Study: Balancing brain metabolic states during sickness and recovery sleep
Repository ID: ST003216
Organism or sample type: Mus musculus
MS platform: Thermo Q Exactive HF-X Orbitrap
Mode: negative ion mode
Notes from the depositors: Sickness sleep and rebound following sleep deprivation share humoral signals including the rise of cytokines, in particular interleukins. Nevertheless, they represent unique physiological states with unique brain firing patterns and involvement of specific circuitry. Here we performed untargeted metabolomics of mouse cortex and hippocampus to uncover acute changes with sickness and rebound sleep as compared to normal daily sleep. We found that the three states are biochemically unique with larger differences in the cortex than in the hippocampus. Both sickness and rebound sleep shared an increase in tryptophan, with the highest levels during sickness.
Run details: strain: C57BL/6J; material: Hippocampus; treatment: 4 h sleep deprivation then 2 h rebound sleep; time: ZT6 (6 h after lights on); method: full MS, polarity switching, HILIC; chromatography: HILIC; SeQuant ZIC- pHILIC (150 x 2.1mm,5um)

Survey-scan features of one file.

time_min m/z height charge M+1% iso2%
4.54 105.0457 1.6e6 - - -
4.54 173.0829 1.6e6 - - -
4.54 111.0563 1.6e6 - - -
4.54 138.0671 1.6e6 - - -
4.54 97.0406 1.5e6 - - -
4.54 152.0464 1.1e6 - - -
4.54 187.0621 1.0e6 - - -
4.54 160.0515 9.8e5 - - -
4.54 137.0355 9.7e5 - - -
4.54 159.0310 9.5e5 - - -
4.54 173.0463 9.5e5 - - -
4.54 98.0247 9.2e5 - - -
4.54 138.0307 8.8e5 - - -
4.54 108.0566 8.8e5 - - -
4.54 127.0512 8.7e5 - - -
4.54 81.0458 8.3e5 - - -
4.54 113.0356 7.7e5 - - -
4.54 184.0624 7.3e5 - - -
4.54 135.0786 7.2e5 - - -
4.54 204.0883 6.7e5 - - -
4.54 133.0407 6.6e5 - - -
4.54 146.0359 6.3e5 - - -
4.54 112.0151 5.8e5 - - -
4.54 164.0577 5.5e5 - - -
4.54 201.0775 5.5e5 - - -
4.54 185.0825 5.4e5 - - -
4.54 112.9992 4.4e5 - - -
4.54 99.0199 4.2e5 - - -
4.54 187.0731 4.1e5 - - -
4.54 114.0195 3.7e5 - - -
4.54 178.0731 3.7e5 - - -
4.54 94.0297 3.6e5 - - -
4.54 96.0090 3.6e5 - - -
4.54 143.0354 3.6e5 - - -
4.54 199.0618 3.5e5 - - -
4.54 215.1045 3.3e5 - - -
4.54 155.0461 3.3e5 - - -
4.56 181.0717 4.9e5 - - -
4.56 171.0428 4.4e5 - - -
4.58 121.0294 4.1e6 - - -
